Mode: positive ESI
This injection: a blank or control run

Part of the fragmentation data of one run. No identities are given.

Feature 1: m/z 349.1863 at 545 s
- top, > 70 %: 349.183
- mid, 10–30 %: 161.060
- low, ≤ 10 %: 347.169 347.076 255.899 229.042 221.079 191.017

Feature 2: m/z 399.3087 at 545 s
- top, > 70 %: 399.308
- mid, 10–30 %: 357.998 228.122
- low, ≤ 10 %: 397.286 377.996 352.838 345.660 341.093 254.923 253.107 243.934 190.902 158.954 131.080 117.959

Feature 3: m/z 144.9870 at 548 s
- top, > 70 %: 121.967
- mid, 10–30 %: 144.983 131.961
- low, ≤ 10 %: 126.115 123.966 117.961

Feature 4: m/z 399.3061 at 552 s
- top, > 70 %: 399.305
- low, ≤ 10 %: 397.286 378.006 357.997 327.983 320.957 289.884 267.127 254.936 253.723 247.921 245.937 236.878 234.122 232.979 208.035 184.890 149.981 130.091

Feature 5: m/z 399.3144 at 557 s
- top, > 70 %: 399.310
- mid, 10–30 %: 397.342
- low, ≤ 10 %: 379.242 355.203 333.948 283.114 241.222 233.070 231.079 223.910 154.924 140.993 117.966

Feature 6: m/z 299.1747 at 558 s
- top, > 70 %: 297.234 173.093
- high, 30–70 %: 283.181 263.124 257.117 256.135 254.187 217.160

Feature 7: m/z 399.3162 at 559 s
- top, > 70 %: 397.349 370.222 247.939 230.965 228.921 227.988 197.077 184.972
- high, 30–70 %: 397.201 382.395 343.303 283.014 244.920 243.948 229.083 225.921 200.949 113.072 93.957

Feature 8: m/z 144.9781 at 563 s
- top, > 70 %: 121.964
- mid, 10–30 %: 144.982 131.965
- low, ≤ 10 %: 132.955 131.951 122.965 85.041

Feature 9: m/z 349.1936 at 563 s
- top, > 70 %: 181.042 151.110
- high, 30–70 %: 347.191 347.161 183.074 113.070 107.968

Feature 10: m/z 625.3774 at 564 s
- top, > 70 %: 622.028
- mid, 10–30 %: 623.032 540.005
- low, ≤ 10 %: 558.020 541.010 477.988 475.994 455.986 413.977 393.968 351.956 349.965 331.953 329.957 290.927 289.943 287.948 285.951 274.929 269.936 267.942 248.916 247.932 246.919 245.937 243.941 212.915 186.962

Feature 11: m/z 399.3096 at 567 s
- top, > 70 %: 399.311
- mid, 10–30 %: 397.291
- low, ≤ 10 %: 397.333 397.181 365.956 346.860 339.343 307.201 303.124 287.116 245.927 218.099 209.077 207.104 170.979 131.081 122.072

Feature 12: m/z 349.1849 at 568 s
- top, > 70 %: 349.183
- low, ≤ 10 %: 347.212 347.187 347.157 333.203 331.270 305.169 284.820 283.018 277.108 199.154 187.069 185.890 151.094 132.982 123.038

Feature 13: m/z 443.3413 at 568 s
- top, > 70 %: 441.327 441.240 405.141 352.336 332.202 107.965 82.948
- high, 30–70 %: 441.392 441.195 423.017 384.287 311.950 301.066 282.880 275.125 253.098 217.923 217.074 203.175 189.054 162.922

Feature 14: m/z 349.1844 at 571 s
- top, > 70 %: 349.182
- low, ≤ 10 %: 347.315 347.185 333.208 301.187 291.190 291.146 266.072 211.097 181.871 179.097 134.104 98.981 96.920

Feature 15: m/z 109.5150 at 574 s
- top, > 70 %: 97.010 92.053 88.001

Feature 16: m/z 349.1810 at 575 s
- top, > 70 %: 349.184
- mid, 10–30 %: 347.170
- low, ≤ 10 %: 347.218 289.174 259.142 251.124 233.117 218.887 185.133

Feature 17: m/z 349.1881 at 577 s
- top, > 70 %: 347.212 347.162 293.132 208.094 193.996 134.081
- high, 30–70 %: 335.260 303.151 291.226 289.140 284.817 117.956

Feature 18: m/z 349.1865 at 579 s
- top, > 70 %: 349.183
- low, ≤ 10 %: 347.316 347.177 330.176 327.849 326.120 321.239 299.074 261.151 247.109 193.083 153.050 113.097 98.972 95.095

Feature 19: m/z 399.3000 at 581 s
- top, > 70 %: 397.096 358.995 354.986 344.206 311.947 300.835 262.045 245.938
- high, 30–70 %: 397.386 393.974 362.181 313.942 310.312 296.921 295.109 269.968 267.942 247.928 243.933 243.912 218.992 213.008 206.893 201.118 188.029 162.997 140.057 115.966

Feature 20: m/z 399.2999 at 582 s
- top, > 70 %: 387.018 378.989 357.059 353.963 343.235 267.117 210.074 121.100 113.074
- high, 30–70 %: 397.337 397.137 396.909 368.995 368.001 359.046 339.955 282.021 267.938 255.109 253.104 227.941 212.981 197.074 151.151 147.956 116.971

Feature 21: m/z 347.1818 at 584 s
- top, > 70 %: 345.192
- high, 30–70 %: 345.163 331.184 329.172 271.091 263.100 251.891 249.137 197.095 197.074 174.102 158.100

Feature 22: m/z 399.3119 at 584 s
- top, > 70 %: 399.307
- low, ≤ 10 %: 397.298 397.134 396.990 393.988 378.958 378.004 341.208 332.975 332.932 311.143 287.951 260.900 247.935 245.933 243.938 242.142 235.872 209.079 156.985 146.965 115.960 113.070 111.118

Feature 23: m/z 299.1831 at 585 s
- top, > 70 %: 299.184
- mid, 10–30 %: 253.176 132.988
- low, ≤ 10 %: 297.208 283.183 281.171 281.088 259.853 258.051 242.101 239.102 215.035 209.083 189.169 159.054 151.111 132.102 128.076 127.127 105.976 89.059

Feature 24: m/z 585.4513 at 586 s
- top, > 70 %: 585.446
- mid, 10–30 %: 559.035
- low, ≤ 10 %: 583.282 582.989 563.562 545.028 538.940 530.414 525.305 519.992 468.534 418.175 417.767 414.252 349.197 324.894 310.300 309.323 282.984 249.147 248.855 230.082 223.091 220.030 188.034 187.132 169.020 83.022

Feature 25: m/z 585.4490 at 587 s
- top, > 70 %: 585.453
- low, ≤ 10 %: 583.281 538.057 530.394 529.377 412.858 359.757 350.998 333.167 297.028 289.020 277.156 276.986 272.101 252.099 248.855 247.029 235.149 212.103 203.096 192.901 190.905 173.072 166.132 158.962 148.040 138.072 115.083

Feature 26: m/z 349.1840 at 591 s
- top, > 70 %: 349.183
- low, ≤ 10 %: 347.177 347.139 293.170 289.175 262.125 259.083 235.166 233.989 213.009 191.986 183.943 181.089 179.107 163.072 148.990 134.998 101.061 88.997

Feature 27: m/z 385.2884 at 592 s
- top, > 70 %: 385.292
- mid, 10–30 %: 383.282 354.034
- low, ≤ 10 %: 383.332 383.254 367.134 338.332 331.183 318.101 313.159 237.156 223.110 219.026 209.081 183.215 162.102 133.064 123.044 116.962 90.975

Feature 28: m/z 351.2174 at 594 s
- top, > 70 %: 351.213 349.186
- low, ≤ 10 %: 348.995 309.137 215.021 207.113 184.978 175.075

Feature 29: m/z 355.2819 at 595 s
- top, > 70 %: 355.279
- mid, 10–30 %: 309.244
- low, ≤ 10 %: 353.349 299.183 285.176 280.127 225.969 202.997 199.949 174.075 154.066

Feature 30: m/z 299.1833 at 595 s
- top, > 70 %: 299.181
- mid, 10–30 %: 283.177
- low, ≤ 10 %: 297.305 262.970 253.175 252.136 219.173 211.118 203.077 184.892 147.982 135.004 122.103

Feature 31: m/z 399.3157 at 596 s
- top, > 70 %: 397.316 369.001 292.087
- high, 30–70 %: 397.285 379.000 356.193 352.939 345.225 329.953 323.074 314.982 311.298 289.017 284.699 263.138 261.139 253.901 253.105 246.922 242.845 235.172 227.967 161.945 132.960 117.957 115.961 113.945 80.948

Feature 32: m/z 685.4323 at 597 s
- top, > 70 %: 685.440
- mid, 10–30 %: 520.935 247.834
- low, ≤ 10 %: 683.494 619.049 592.388 577.068 571.332 569.352 555.223 537.256 519.055 515.012 500.010 491.021 469.901 449.784 447.193 426.114 425.219 423.171 323.141 313.056 295.113 275.025 244.165 217.103 181.046

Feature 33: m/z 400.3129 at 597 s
- top, > 70 %: 400.310
- high, 30–70 %: 379.015 351.958 248.919 247.935 115.936
- mid, 10–30 %: 398.236 397.286 389.716 386.996 368.996 368.008 341.133 337.820 309.949 288.921 281.939 266.153 263.163 239.096 230.981 212.895 193.122 177.979 148.959 147.003 116.972 115.977

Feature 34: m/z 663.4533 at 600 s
- top, > 70 %: 663.459
- high, 30–70 %: 607.398 551.335 495.266 439.204
- mid, 10–30 %: 621.570 609.405 496.273 441.227 440.212 384.162 383.142 327.081 325.220 173.083
- low, ≤ 10 %: 661.440 649.643 601.478 552.322 497.207 409.115 400.302 350.720 342.143 274.835 251.048 183.979 115.965

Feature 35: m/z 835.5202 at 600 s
- top, > 70 %: 173.078
- mid, 10–30 %: 833.050
- low, ≤ 10 %: 833.506 804.097 796.780 791.950 787.224 719.016 704.472 685.435 675.212 670.450 661.407 619.177 609.417 598.983 501.001 498.150 370.205 295.091 273.187 271.266 267.003 260.863 251.130 174.081 173.191 146.085

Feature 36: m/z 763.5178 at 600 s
- top, > 70 %: 101.071
- mid, 10–30 %: 551.360 102.130
- low, ≤ 10 %: 761.662 761.121 761.047 759.032 695.987 676.001 595.213 592.883 589.124 512.940 507.203 494.806 494.052 431.238 425.114 403.003 368.994 357.048 354.884 271.034 265.963 236.033 191.910 153.003 129.990

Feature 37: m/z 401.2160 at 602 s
- top, > 70 %: 399.305
- mid, 10–30 %: 352.679
- low, ≤ 10 %: 393.991 390.208 378.000 361.190 360.691 354.192 354.126 353.682 353.180 352.885 344.684 339.190 329.948 278.097 278.078 277.041 262.051 234.862 231.068 208.042 187.006 159.990 154.919 148.963 147.117 133.974

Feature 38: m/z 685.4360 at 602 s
- top, > 70 %: 685.436
- low, ≤ 10 %: 685.324

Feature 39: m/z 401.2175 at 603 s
- top, > 70 %: 399.310
- mid, 10–30 %: 353.178 352.680
- low, ≤ 10 %: 401.215 380.707 377.994 372.957 361.669 360.196 355.172 353.725 353.679 346.167 345.166 341.959 314.958 278.078 272.932 258.932 245.933 226.935 206.004 196.943 184.892 156.943 133.973 117.966 115.964

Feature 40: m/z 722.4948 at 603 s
- top, > 70 %: 685.438
- mid, 10–30 %: 686.443 664.457 663.453 551.326
- low, ≤ 10 %: 720.280 705.505 703.450 687.451 685.752 665.454 649.247 630.018 608.395 607.387 552.322 507.669 496.357 496.265 495.272 439.205 383.141 347.151 328.080 327.112 327.080 307.130 251.043

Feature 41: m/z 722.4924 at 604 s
- top, > 70 %: 685.436
- mid, 10–30 %: 686.439 663.468
- low, ≤ 10 %: 687.440 682.953 682.294 678.955 674.084 667.396 664.452 609.406 607.387 552.327 551.336 537.996 511.162 503.304 497.275 496.272 495.260 457.245 439.209 383.146 327.077 324.909 313.232 233.155 118.970

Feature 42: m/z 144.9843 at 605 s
- top, > 70 %: 121.966
- high, 30–70 %: 144.981
- mid, 10–30 %: 131.960
- low, ≤ 10 %: 133.958 132.943 123.962 117.962 116.977 114.957 103.955 103.048 95.947 80.939

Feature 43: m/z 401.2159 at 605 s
- top, > 70 %: 399.311
- mid, 10–30 %: 357.984 354.185 353.680 353.184 352.676 117.957
- low, ≤ 10 %: 399.247 391.187 379.999 379.004 378.180 375.957 344.228 337.986 325.135 309.145 263.214 214.963 177.986 171.979 168.076 158.989 149.987 143.972 133.976 133.009 116.966

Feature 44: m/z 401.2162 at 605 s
- top, > 70 %: 399.307
- high, 30–70 %: 377.999
- mid, 10–30 %: 354.176 352.671
- low, ≤ 10 %: 389.750 389.710 388.004 380.715 373.974 373.186 369.917 367.993 360.200 357.993 354.674 353.173 348.994 344.677 341.156 333.151 331.176 285.951 280.012 260.081 233.906 190.901 148.963 135.979

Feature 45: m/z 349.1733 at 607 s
- top, > 70 %: 347.178
- high, 30–70 %: 347.126 333.219
- mid, 10–30 %: 347.254 346.035 332.268 161.060 98.986

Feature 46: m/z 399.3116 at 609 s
- top, > 70 %: 399.308
- mid, 10–30 %: 117.959
- low, ≤ 10 %: 397.286 397.177 378.994 368.013 353.974 352.680 344.661 324.650 310.996 282.126 280.929 279.255 279.088 267.131 249.930 247.938 239.918 236.921 207.951 181.083 154.129 135.054 135.000 120.984 115.958 74.943

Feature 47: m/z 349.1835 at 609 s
- top, > 70 %: 349.187
- low, ≤ 10 %: 347.175 347.149 335.178 329.003 265.889 265.122 239.950 236.928 80.939

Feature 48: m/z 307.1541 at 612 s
- top, > 70 %: 305.158
- low, ≤ 10 %: 305.105 254.056 250.973 188.025 178.905 175.033 104.995 101.068 80.947

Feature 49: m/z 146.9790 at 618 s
- top, > 70 %: 123.964
- high, 30–70 %: 146.980
- mid, 10–30 %: 133.961
- low, ≤ 10 %: 116.965

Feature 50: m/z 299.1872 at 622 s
- top, > 70 %: 299.184
- mid, 10–30 %: 113.067
- low, ≤ 10 %: 297.072 253.227 230.935 230.046 173.071 135.004 132.982

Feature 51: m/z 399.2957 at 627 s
- top, > 70 %: 397.293 377.999
- high, 30–70 %: 397.185 387.003 380.710 378.999 368.982 368.000 357.997 347.993 331.056 233.015 189.099 147.955 135.081 133.974
- mid, 10–30 %: 388.000 369.256 360.021 358.988 355.998 295.136 261.206 194.104 151.073 123.036 117.966 80.948

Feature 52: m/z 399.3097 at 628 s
- top, > 70 %: 399.310
- low, ≤ 10 %: 397.319 397.179 378.004 375.015 371.966 368.006 357.981 354.013 341.170 331.019 294.194 287.152 282.144 233.072 225.079 221.077 220.971 212.923 210.944 194.926 172.170 133.978 132.986 123.036 115.958
